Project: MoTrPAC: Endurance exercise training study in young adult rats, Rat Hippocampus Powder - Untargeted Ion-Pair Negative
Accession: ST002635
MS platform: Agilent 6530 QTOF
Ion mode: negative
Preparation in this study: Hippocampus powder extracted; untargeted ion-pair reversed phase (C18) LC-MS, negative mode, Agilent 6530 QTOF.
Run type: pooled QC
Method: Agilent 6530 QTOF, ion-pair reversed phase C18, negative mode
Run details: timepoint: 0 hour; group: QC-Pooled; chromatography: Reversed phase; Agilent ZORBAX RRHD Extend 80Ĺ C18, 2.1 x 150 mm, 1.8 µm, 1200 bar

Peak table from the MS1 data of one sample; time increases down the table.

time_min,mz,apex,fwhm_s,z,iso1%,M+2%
3.17,532.923,9.9e2,14,-,-,-
3.21,576.939,1.2e3,19,-,-,-
3.22,422.998,1.1e3,25,-,-,-
3.26,498.982,1.4e3,24,-,-,-
3.26,474.971,1.2e3,19,-,-,-
3.31,159.940,1.1e3,25,-,-,-
3.36,374.992,1.3e3,10,-,-,-
3.42,134.895,1.5e3,15,-,-,-
3.44,955.972,1.8e3,34,-,-,-
3.44,136.893,1.2e3,7,-,-,-
3.52,425.063,2.3e3,7,-,-,-
3.52,507.066,1.7e3,5,-,-,-
3.54,825.217,3.2e3,5,1,52,-
3.54,847.199,2.9e3,5,1,45,-
3.54,443.036,2.8e3,6,-,-,-
3.54,633.124,2.5e3,5,1,34,-
3.54,591.073,2.2e3,5,-,-,-
3.54,589.070,1.8e3,5,-,-,-
3.54,440.028,1.7e3,7,1,33,-
3.54,465.018,1.7e3,5,-,-,-
3.54,1079.940,1.4e3,17,1,46,-
3.54,715.125,1.3e3,5,-,-,-
3.54,923.185,1.3e3,5,-,-,-
3.54,117.929,1.2e3,20,-,-,-
3.54,365.051,9.1e2,6,-,-,-
3.56,588.066,2.3e3,5,-,-,-
3.56,803.235,2.0e3,8,1,68,-
3.56,349.077,1.9e3,4,-,-,-
3.56,841.182,1.8e3,4,1,75,-
3.56,651.095,1.3e3,5,-,-,-
3.56,303.051,1.1e3,4,-,-,-
3.57,720.154,1.8e3,4,1,31,-
3.57,467.036,1.5e3,9,-,-,-
3.57,738.125,1.2e3,4,-,-,-
3.57,635.081,1.1e3,7,-,-,-
3.57,385.011,1.1e3,6,-,-,-
3.59,726.171,2.1e3,4,-,-,-
3.59,636.077,1.6e3,5,1,58,-
3.59,802.097,1.5e3,10,-,-,-
3.59,639.081,1.2e3,8,-,-,-
3.61,889.188,1.0e3,11,-,-,-
3.62,351.017,1.1e3,15,-,-,-
3.64,617.099,1.6e3,18,-,-,-
3.66,181.976,1.5e3,16,-,-,-
3.66,678.066,1.1e3,12,-,-,-
3.67,247.972,1.4e3,22,-,-,-
3.67,369.002,1.0e3,9,-,-,-
3.69,704.189,9.5e2,15,-,-,-
3.71,165.960,1.4e3,16,-,-,-
3.71,332.050,1.2e3,18,-,-,-
3.72,184.972,4.2e3,19,-,-,-
3.72,243.976,1.8e3,9,-,-,-
3.72,346.011,1.8e3,13,-,-,-
3.74,349.019,2.3e3,16,-,-,-
3.74,478.099,1.3e3,20,1,39,-
3.74,98.025,1.2e3,18,-,-,-
3.74,351.014,1.0e3,8,-,-,-
3.77,315.081,3.0e3,21,-,-,-
3.79,202.983,1.3e3,17,-,-,-
3.79,293.100,1.3e3,9,-,-,-
3.79,185.971,1.1e3,15,-,-,-
3.79,133.924,1.1e3,21,-,-,-
3.79,1067.047,9.7e2,21,-,-,-
3.81,227.961,4.1e3,17,1,22,-
3.81,100.934,3.4e3,20,-,-,-
3.86,246.973,3.7e3,19,-,-,-
3.86,516.047,1.1e3,25,-,-,-
3.91,678.064,1.7e3,28,-,-,-
3.91,337.063,9.8e2,25,-,-,-
3.94,515.046,1.8e3,16,-,-,-
3.94,429.138,1.4e3,17,-,-,-
4.00,700.045,1.4e3,16,1,51,-
4.00,718.020,1.2e3,13,-,-,-
4.00,537.028,1.1e3,15,-,-,-
4.00,723.030,1.0e3,7,-,-,-
4.04,522.063,9.0e2,20,-,-,-
4.05,353.028,1.3e3,11,-,-,-
4.05,706.062,9.0e2,14,-,-,-
4.07,884.045,1.4e3,4,-,-,-
4.07,722.028,9.9e2,9,-,-,-
4.12,158.939,1.7e3,8,-,-,-
4.12,1079.940,1.5e3,19,1,58,-
4.15,216.854,1.5e3,6,-,-,-
4.15,683.113,1.2e3,6,-,-,-
4.15,194.905,9.7e2,4,-,-,-
4.17,698.211,1.2e3,5,-,-,-
4.20,415.122,1.5e3,7,-,-,-
4.22,303.015,1.3e3,12,-,-,-
4.25,100.934,3.9e3,9,-,-,-
4.25,125.966,3.6e3,9,-,-,-
4.25,320.988,2.2e3,11,-,-,-
4.25,322.982,9.6e2,13,-,-,-
4.27,318.987,1.3e3,13,-,-,-
4.27,472.998,1.1e3,14,1,48,-
4.27,130.930,9.3e2,8,-,-,-
4.27,442.068,9.1e2,13,-,-,-
4.29,436.052,4.2e3,11,1,22,-
4.29,622.001,1.6e3,13,-,-,-
4.29,133.924,1.6e3,10,-,-,-
4.29,317.980,1.2e3,13,-,-,-
